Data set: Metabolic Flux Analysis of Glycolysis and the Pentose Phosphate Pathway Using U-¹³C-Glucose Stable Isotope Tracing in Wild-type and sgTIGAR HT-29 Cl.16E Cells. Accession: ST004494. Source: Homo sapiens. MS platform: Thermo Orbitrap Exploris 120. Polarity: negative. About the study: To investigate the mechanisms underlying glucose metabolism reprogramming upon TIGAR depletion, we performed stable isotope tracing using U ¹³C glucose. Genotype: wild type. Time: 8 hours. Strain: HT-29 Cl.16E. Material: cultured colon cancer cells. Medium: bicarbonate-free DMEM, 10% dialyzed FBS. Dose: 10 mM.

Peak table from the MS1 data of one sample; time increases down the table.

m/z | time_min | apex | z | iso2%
671.1321 | 5.34 | 4.2e5 | - | -
196.0363 | 5.34 | 4.2e5 | - | -
233.0302 | 5.34 | 3.8e5 | - | -
666.1154 | 5.34 | 3.5e5 | - | -
74.1247 | 5.34 | 3.1e5 | - | -
670.1285 | 5.34 | 3.0e5 | - | -
323.0933 | 5.34 | 2.6e5 | 1 | -
250.0309 | 5.34 | 2.5e5 | - | -
132.0487 | 5.34 | 1.6e6 | - | -
185.9771 | 5.34 | 5.5e5 | - | -
853.1188 | 5.34 | 3.2e5 | - | -
129.0387 | 5.35 | 9.2e5 | - | -
858.1355 | 5.35 | 4.3e5 | - | -
195.0510 | 5.35 | 4.0e5 | - | -
421.1577 | 5.35 | 3.7e5 | - | -
231.0986 | 5.35 | 9.8e5 | 1 | -
836.1537 | 5.35 | 7.7e5 | 1 | 49
245.9711 | 5.35 | 6.9e5 | - | -
841.1704 | 5.35 | 5.9e5 | 1 | 56
114.0188 | 5.35 | 4.2e5 | - | -
863.1521 | 5.35 | 3.7e5 | 1 | 58
819.1886 | 5.35 | 3.3e5 | - | -
834.1467 | 5.35 | 3.0e5 | 1 | -
840.1671 | 5.35 | 2.7e5 | - | -
116.0255 | 5.35 | 2.5e5 | - | -
168.9893 | 5.35 | 6.9e5 | - | -
831.1373 | 5.35 | 5.9e5 | 1 | 52
186.9808 | 5.35 | 5.9e5 | - | -
814.1718 | 5.35 | 4.6e5 | 1 | -
809.1546 | 5.35 | 3.2e5 | - | -
194.9969 | 5.35 | 2.8e5 | - | -
88.9880 | 5.35 | 2.0e5 | - | -
855.1246 | 5.35 | 1.9e5 | - | -
318.0910 | 5.36 | 1.6e6 | - | -
136.0436 | 5.36 | 1.5e6 | - | -
183.9707 | 5.36 | 1.5e6 | 1 | -
322.1046 | 5.36 | 1.0e6 | - | -
185.9774 | 5.36 | 7.9e5 | 1 | -
172.0412 | 5.36 | 7.4e5 | - | -
451.0963 | 5.36 | 7.1e5 | - | -
323.1079 | 5.36 | 5.8e5 | - | -
89.0435 | 5.36 | 5.1e5 | - | -
187.9841 | 5.36 | 4.8e5 | - | -
165.9602 | 5.36 | 4.5e5 | - | -
147.0430 | 5.36 | 4.3e5 | - | -
247.9779 | 5.36 | 4.0e5 | - | -
527.0001 | 5.36 | 3.9e5 | - | -
324.1113 | 5.36 | 3.6e5 | - | -
100.0404 | 5.36 | 2.8e5 | - | -
453.1029 | 5.36 | 2.8e5 | - | -
227.9606 | 5.36 | 2.4e5 | - | -
532.0932 | 5.36 | 2.2e5 | - | -
860.1420 | 5.36 | 2.2e5 | - | -
366.0684 | 5.36 | 2.1e5 | - | -
168.9703 | 5.36 | 1.9e5 | - | -
165.0405 | 5.36 | 1.9e5 | - | -
200.9863 | 5.36 | 1.5e6 | 1 | -
201.0711 | 5.36 | 1.4e6 | 1 | 13
339.0695 | 5.36 | 1.4e6 | 1 | -
337.0629 | 5.36 | 1.3e6 | - | -
170.0345 | 5.36 | 1.3e6 | - | -
321.1012 | 5.36 | 1.2e6 | - | -
113.0155 | 5.36 | 1.0e6 | - | -
341.0763 | 5.36 | 8.8e5 | - | -
361.0515 | 5.36 | 8.3e5 | 1 | -
359.0449 | 5.36 | 6.8e5 | - | -
173.0446 | 5.36 | 4.1e5 | - | -
364.0616 | 5.36 | 3.6e5 | - | -
653.2746 | 5.36 | 3.2e5 | - | -
156.9965 | 5.36 | 2.9e5 | - | -
129.0194 | 5.36 | 2.8e5 | - | -
530.0867 | 5.36 | 2.8e5 | - | -
534.0999 | 5.36 | 2.8e5 | - | -
120.0316 | 5.36 | 2.7e5 | - | -
365.0649 | 5.36 | 2.7e5 | - | -
654.2784 | 5.36 | 2.4e5 | - | -
533.0968 | 5.36 | 2.3e5 | - | -
316.0609 | 5.36 | 2.2e5 | - | -
535.1034 | 5.36 | 2.2e5 | - | -
265.1479 | 5.36 | 2.1e5 | - | -
355.0435 | 5.36 | 2.1e5 | - | -
111.0088 | 5.37 | 1.9e6 | - | -
203.0866 | 5.37 | 1.4e6 | - | -
118.0138 | 5.37 | 1.1e6 | - | -
342.0796 | 5.37 | 7.3e5 | - | -
363.0583 | 5.37 | 5.9e5 | - | -
171.0379 | 5.37 | 5.4e5 | - | -
343.0829 | 5.37 | 4.7e5 | - | -
379.1357 | 5.37 | 4.5e5 | - | -
344.0865 | 5.37 | 4.0e5 | - | -
85.0295 | 5.37 | 3.9e5 | - | -
226.0939 | 5.37 | 2.4e5 | - | -
632.2040 | 5.37 | 2.4e5 | - | -
249.9846 | 5.37 | 2.2e5 | - | -
346.0932 | 5.37 | 2.2e5 | - | -
100.9336 | 5.37 | 2.0e6 | - | -
303.0721 | 5.37 | 1.8e6 | - | -
133.0143 | 5.37 | 1.4e6 | 1 | -
195.0331 | 5.37 | 1.4e6 | - | -
196.0365 | 5.37 | 1.2e6 | - | -
306.0820 | 5.37 | 9.4e5 | - | -
330.0765 | 5.37 | 6.2e5 | - | -
225.0905 | 5.37 | 5.2e5 | - | -
442.0732 | 5.37 | 4.6e5 | - | -
207.0614 | 5.37 | 4.5e5 | - | -
92.0345 | 5.37 | 3.8e5 | - | -
407.0673 | 5.37 | 3.7e5 | 2 | -
466.0617 | 5.37 | 3.0e5 | - | -
403.5558 | 5.37 | 2.9e5 | 2 | -
209.0682 | 5.37 | 2.3e5 | - | -
210.0715 | 5.37 | 2.2e5 | - | -
332.0832 | 5.37 | 2.1e5 | - | -
815.1417 | 5.37 | 2.0e5 | - | -
221.0771 | 5.38 | 1.7e6 | 1 | -
301.0654 | 5.38 | 1.4e6 | 1 | -
304.0754 | 5.38 | 1.3e6 | - | -
305.0788 | 5.38 | 1.3e6 | - | -
119.0171 | 5.38 | 1.1e6 | - | -
223.0838 | 5.38 | 9.4e5 | - | -
116.0264 | 5.38 | 6.8e5 | - | -
372.9633 | 5.38 | 6.7e5 | - | -
74.0239 | 5.38 | 6.6e5 | - | -
323.0473 | 5.38 | 5.6e5 | - | -
307.0855 | 5.38 | 5.6e5 | - | -
327.0608 | 5.38 | 5.2e5 | - | -
308.0889 | 5.38 | 5.2e5 | - | -
309.0922 | 5.38 | 4.7e5 | - | -
78.9590 | 5.38 | 4.0e5 | - | -
464.0552 | 5.38 | 3.5e5 | - | -
204.0513 | 5.38 | 3.5e5 | - | -
810.1251 | 5.38 | 2.9e5 | - | -
406.0638 | 5.38 | 2.7e5 | - | -
84.9387 | 5.38 | 2.2e5 | - | -
169.0312 | 5.38 | 2.1e5 | - | -
309.0398 | 5.38 | 2.0e5 | - | -
330.0710 | 5.38 | 1.9e5 | - | -
114.0198 | 5.38 | 1.5e6 | - | -
71.0139 | 5.38 | 1.4e6 | - | -
112.0121 | 5.38 | 9.5e5 | - | -
117.0298 | 5.38 | 9.3e5 | - | -
73.0206 | 5.38 | 8.9e5 | - | -
404.5589 | 5.38 | 7.3e5 | - | -
325.0540 | 5.38 | 5.2e5 | - | -
118.0331 | 5.38 | 4.9e5 | - | -
72.0172 | 5.38 | 4.7e5 | - | -
326.0573 | 5.38 | 4.5e5 | - | -
428.0575 | 5.38 | 4.4e5 | - | -
224.0872 | 5.38 | 3.3e5 | - | -
328.0641 | 5.38 | 3.3e5 | - | -
349.0425 | 5.38 | 3.3e5 | - | -
345.0291 | 5.38 | 3.1e5 | - | -
175.0159 | 5.38 | 3.0e5 | - | -
329.0675 | 5.38 | 2.9e5 | - | -
348.0393 | 5.38 | 2.8e5 | - | -
431.0677 | 5.38 | 2.6e5 | - | -
218.0670 | 5.38 | 2.3e5 | - | -
351.0494 | 5.38 | 2.2e5 | - | -
173.0092 | 5.39 | 1.3e6 | - | -
197.0398 | 5.39 | 5.9e5 | - | -
143.9758 | 5.39 | 4.3e5 | - | -
87.0087 | 5.39 | 3.7e5 | - | -
158.9391 | 5.39 | 3.4e5 | - | -
305.0449 | 5.39 | 2.9e5 | - | -
430.0641 | 5.39 | 2.1e5 | - | -
154.9986 | 5.39 | 1.9e5 | - | -
450.0398 | 5.39 | 1.9e5 | - | -
116.0265 | 5.39 | 9.8e5 | - | -
347.0360 | 5.39 | 4.0e5 | - | -
315.0518 | 5.39 | 3.8e5 | - | -
127.9720 | 5.39 | 2.9e5 | - | -
491.0497 | 5.39 | 2.0e5 | - | -
348.9941 | 5.39 | 2.0e5 | - | -
294.9935 | 5.39 | 1.9e5 | - | -
292.0665 | 5.39 | 1.8e6 | - | -
293.0699 | 5.39 | 1.6e6 | - | -
294.0732 | 5.39 | 9.9e5 | - | -
312.0417 | 5.39 | 6.9e5 | - | -
333.0203 | 5.39 | 6.2e5 | - | -
336.0305 | 5.39 | 3.8e5 | - | -
126.9687 | 5.39 | 3.3e5 | - | -
72.0091 | 5.39 | 2.5e5 | - | -
156.0189 | 5.39 | 2.1e5 | - | -
111.0088 | 5.40 | 1.9e6 | - | -
133.0143 | 5.40 | 1.1e6 | - | -
115.9207 | 5.40 | 8.7e5 | - | -
311.0384 | 5.40 | 6.6e5 | - | -
309.0316 | 5.40 | 6.4e5 | 1 | -
313.0451 | 5.40 | 5.0e5 | - | -
125.9653 | 5.40 | 4.2e5 | - | -
314.0485 | 5.40 | 3.6e5 | - | -
492.0531 | 5.40 | 2.7e5 | - | -
174.9884 | 5.40 | 2.3e5 | - | -
284.0541 | 5.40 | 2.2e5 | - | -
231.9555 | 5.40 | 2.1e5 | - | -
316.0551 | 5.40 | 2.1e5 | - | -
265.0331 | 5.40 | 1.3e6 | - | -
334.0237 | 5.40 | 8.0e5 | - | -
331.0136 | 5.40 | 6.2e5 | 1 | -
335.0271 | 5.40 | 5.7e5 | - | -
135.0210 | 5.40 | 4.2e5 | - | -
337.0339 | 5.40 | 3.0e5 | - | -
144.9792 | 5.40 | 2.9e5 | - | -
99.9258 | 5.40 | 2.7e5 | - | -
488.0397 | 5.40 | 2.4e5 | - | -
490.0466 | 5.40 | 2.3e5 | - | -
641.0906 | 5.40 | 2.0e5 | 1 | -
489.0431 | 5.40 | 1.9e5 | - | -
151.0627 | 5.41 | 7.1e5 | - | -
134.8946 | 5.41 | 3.9e5 | - | -
154.0122 | 5.41 | 2.9e5 | - | -
145.9826 | 5.41 | 2.8e5 | - | -
307.1147 | 5.41 | 1.3e6 | 1 | -
272.0541 | 5.41 | 2.3e5 | - | -
157.0222 | 5.41 | 1.9e5 | - | -
115.0037 | 5.42 | 1.9e6 | - | -
239.0254 | 5.42 | 2.4e5 | - | -
134.8947 | 5.42 | 6.6e5 | - | -
220.0179 | 5.42 | 4.3e5 | - | -
236.0153 | 5.42 | 3.9e5 | 1 | -
146.9659 | 5.42 | 3.3e5 | - | -
90.0471 | 5.43 | 1.3e6 | - | -
217.0078 | 5.43 | 7.7e5 | 1 | -
647.2547 | 5.43 | 6.1e5 | 1 | -
219.0145 | 5.43 | 4.0e5 | - | -
233.0690 | 5.43 | 2.7e5 | 1 | 23
221.0212 | 5.43 | 1.9e5 | - | -
201.0255 | 5.43 | 1.4e6 | - | -
644.2447 | 5.43 | 6.9e5 | 1 | 16
655.2816 | 5.43 | 6.7e5 | - | -
357.1038 | 5.43 | 5.2e5 | 1 | -
280.1038 | 5.43 | 3.9e5 | 1 | -
653.2749 | 5.43 | 3.1e5 | 1 | -
238.0220 | 5.43 | 2.2e5 | - | -
323.0287 | 5.43 | 1.9e5 | - | -
328.0455 | 5.44 | 3.2e5 | 1 | -
168.9894 | 5.44 | 5.3e5 | - | -
154.0622 | 5.45 | 5.6e5 | 1 | -
310.0770 | 5.45 | 5.0e5 | 1 | -
239.0398 | 5.46 | 2.0e5 | - | -
116.9286 | 5.47 | 7.9e5 | - | -
243.0623 | 5.47 | 4.2e5 | 1 | -
257.0780 | 5.47 | 3.3e5 | 1 | -
199.0555 | 5.48 | 5.3e5 | - | -
284.0332 | 5.48 | 2.5e5 | - | -
92.0345 | 5.48 | 2.1e5 | - | -
193.0354 | 5.48 | 1.9e5 | - | -
116.9725 | 5.49 | 2.4e5 | - | -
334.1257 | 5.50 | 7.6e5 | 1 | -
134.0370 | 5.51 | 2.3e5 | - | -
188.0564 | 5.51 | 2.0e5 | 1 | -
143.9915 | 5.51 | 5.7e5 | - | -
190.0632 | 5.51 | 2.1e5 | 1 | -
305.0232 | 5.52 | 4.3e5 | - | -
387.0262 | 5.52 | 3.0e5 | - | -
116.9286 | 5.52 | 8.4e5 | - | -
168.9894 | 5.52 | 4.9e5 | - | -
116.9725 | 5.52 | 2.8e5 | - | -
194.9059 | 5.53 | 1.3e6 | - | -
223.0200 | 5.53 | 2.8e5 | - | -
78.9590 | 5.53 | 2.3e5 | - | -
410.9874 | 5.53 | 2.0e5 | - | -
117.0194 | 5.54 | 1.5e6 | - | -
119.0260 | 5.54 | 2.3e5 | - | -
201.0255 | 5.54 | 1.4e6 | - | -
174.0408 | 5.54 | 1.2e6 | 1 | -
176.0475 | 5.54 | 3.7e5 | 1 | -
174.0164 | 5.55 | 2.4e5 | - | -
118.0227 | 5.55 | 2.3e5 | - | -
75.0362 | 5.56 | 1.0e6 | - | -
76.0396 | 5.56 | 7.5e5 | - | -
121.0328 | 5.56 | 1.4e6 | - | -
74.0329 | 5.56 | 7.6e5 | - | -
239.1150 | 5.57 | 2.8e5 | - | -
120.0294 | 5.57 | 1.6e6 | - | -
75.0362 | 5.57 | 1.4e6 | - | -
76.0396 | 5.57 | 9.2e5 | - | -
99.0088 | 5.57 | 7.5e5 | - | -
101.0155 | 5.57 | 2.3e5 | - | -
258.0385 | 5.58 | 8.8e5 | 1 | -
343.0911 | 5.58 | 6.5e5 | - | -
261.0485 | 5.58 | 2.4e5 | - | -
216.9445 | 5.58 | 2.0e5 | - | -
193.0264 | 5.58 | 1.9e6 | - | -
111.0088 | 5.58 | 8.9e5 | - | -
134.8947 | 5.58 | 8.1e5 | - | -
195.0331 | 5.58 | 6.8e5 | - | -
174.0165 | 5.58 | 5.8e5 | - | -
273.9418 | 5.58 | 5.6e5 | - | -
171.0064 | 5.58 | 4.9e5 | - | -
113.0155 | 5.58 | 4.2e5 | - | -
723.1039 | 5.58 | 3.4e5 | - | -
136.8917 | 5.58 | 3.3e5 | - | -
112.0122 | 5.58 | 3.0e5 | - | -
197.0398 | 5.58 | 2.0e5 | - | -
243.0276 | 5.58 | 2.0e5 | - | -
657.0744 | 5.58 | 2.7e5 | - | -
665.0881 | 5.58 | 2.6e5 | - | -
203.0231 | 5.58 | 2.5e5 | - | -
639.5951 | 5.58 | 2.1e5 | - | -
234.0286 | 5.58 | 1.9e5 | - | -
652.0571 | 5.58 | 1.9e5 | - | -
628.0561 | 5.59 | 1.2e6 | 1 | 14
91.0505 | 5.59 | 5.1e5 | - | -
658.0641 | 5.59 | 3.6e5 | - | -
158.9391 | 5.59 | 3.0e5 | - | -
637.5879 | 5.59 | 2.9e5 | - | -
640.5985 | 5.59 | 2.8e5 | - | -
576.1121 | 5.59 | 2.6e5 | - | -
632.0698 | 5.59 | 2.6e5 | - | -
502.0739 | 5.59 | 2.3e5 | - | -
113.0267 | 5.59 | 2.1e5 | - | -
505.0839 | 5.59 | 1.9e5 | - | -
610.0876 | 5.59 | 1.6e6 | - | -
309.0553 | 5.59 | 1.4e6 | 2 | -
634.0762 | 5.59 | 1.3e6 | - | -
633.0730 | 5.59 | 1.3e6 | - | -
640.0963 | 5.59 | 1.1e6 | - | -
306.5470 | 5.59 | 1.1e6 | 1 | 28
507.0905 | 5.59 | 5.8e5 | - | -
719.0428 | 5.59 | 5.8e5 | 1 | 48
714.0258 | 5.59 | 5.1e5 | - | -
305.5436 | 5.59 | 5.1e5 | 2 | -
305.0418 | 5.59 | 3.8e5 | - | -
641.6015 | 5.59 | 3.3e5 | 1 | -
290.0653 | 5.59 | 2.9e5 | - | -
692.0786 | 5.59 | 2.9e5 | - | -
120.0315 | 5.59 | 2.7e5 | - | -
607.1098 | 5.59 | 2.3e5 | - | -
960.1454 | 5.59 | 2.0e5 | - | -
639.0929 | 5.60 | 1.3e6 | - | -
635.0795 | 5.60 | 1.1e6 | - | -
172.0007 | 5.60 | 9.4e5 | - | -
201.0710 | 5.60 | 8.1e5 | 1 | 19
111.0200 | 5.60 | 6.5e5 | - | -
310.0587 | 5.60 | 6.4e5 | 2 | -
302.5335 | 5.60 | 5.8e5 | - | -
697.0955 | 5.60 | 4.5e5 | 1 | 33
740.0675 | 5.60 | 3.2e5 | - | -
718.0866 | 5.60 | 3.1e5 | - | -
168.9813 | 5.60 | 3.1e5 | - | -
499.0637 | 5.60 | 2.5e5 | - | -
956.1314 | 5.60 | 2.3e5 | 2 | -
968.1264 | 5.60 | 2.1e5 | 2 | -
647.0741 | 5.60 | 2.1e5 | 1 | -
958.6399 | 5.60 | 2.0e5 | - | -
725.1102 | 5.60 | 2.0e5 | - | -
265.0426 | 5.60 | 1.9e5 | - | -
74.0247 | 5.60 | 1.9e5 | - | -
203.0866 | 5.60 | 1.5e6 | - | -
102.0278 | 5.60 | 1.0e6 | - | -
196.8949 | 5.60 | 6.6e5 | - | -
78.9590 | 5.60 | 6.5e5 | - | -
634.5779 | 5.60 | 3.5e5 | - | -
180.9000 | 5.60 | 3.1e5 | - | -
308.0520 | 5.60 | 2.7e5 | - | -
96.9696 | 5.61 | 1.9e6 | - | -
104.0345 | 5.61 | 7.0e5 | - | -
168.9894 | 5.61 | 6.8e5 | - | -
105.0379 | 5.61 | 5.9e5 | - | -
663.0816 | 5.61 | 5.3e5 | 1 | -
112.0517 | 5.61 | 5.1e5 | - | -
194.0298 | 5.61 | 2.3e5 | - | -
649.5825 | 5.61 | 2.2e5 | - | -
114.0188 | 5.61 | 1.9e5 | - | -
115.0222 | 5.61 | 1.9e5 | - | -
145.0143 | 5.61 | 9.9e5 | 1 | -
231.0623 | 5.61 | 9.8e5 | - | -
196.0365 | 5.61 | 6.1e5 | - | -
147.0210 | 5.61 | 5.7e5 | - | -
103.0311 | 5.61 | 5.3e5 | - | -
149.0277 | 5.61 | 5.0e5 | - | -
148.0243 | 5.61 | 3.9e5 | - | -
745.0851 | 5.61 | 3.1e5 | 1 | -
150.0311 | 5.61 | 3.0e5 | - | -
135.0210 | 5.62 | 3.0e5 | - | -
308.0759 | 5.62 | 7.7e5 | - | -
379.0860 | 5.62 | 2.7e5 | 1 | 13
85.0043 | 5.62 | 2.0e5 | - | -
759.1795 | 5.62 | 1.9e5 | - | -
116.9286 | 5.63 | 7.8e5 | - | -
194.9059 | 5.63 | 1.4e6 | - | -
300.0491 | 5.63 | 4.0e5 | 1 | -
306.0692 | 5.63 | 2.2e5 | - | -
146.9660 | 5.63 | 1.8e6 | - | -
223.0200 | 5.63 | 2.5e5 | - | -
134.8947 | 5.64 | 4.1e5 | - | -
318.0611 | 5.64 | 1.0e6 | - | -
319.0644 | 5.64 | 5.6e5 | - | -
143.9915 | 5.64 | 5.2e5 | - | -
168.9894 | 5.64 | 4.9e5 | - | -
320.0678 | 5.64 | 2.6e5 | - | -
116.9725 | 5.64 | 2.5e5 | - | -
340.0430 | 5.64 | 1.9e5 | - | -
146.9660 | 5.65 | 1.9e6 | - | -
201.0255 | 5.65 | 1.4e6 | - | -
305.0231 | 5.65 | 3.1e5 | 1 | -
131.0260 | 5.66 | 5.8e5 | - | -
152.0466 | 5.66 | 2.6e5 | - | -
195.9058 | 5.66 | 2.2e5 | - | -
154.0622 | 5.66 | 2.2e5 | - | -
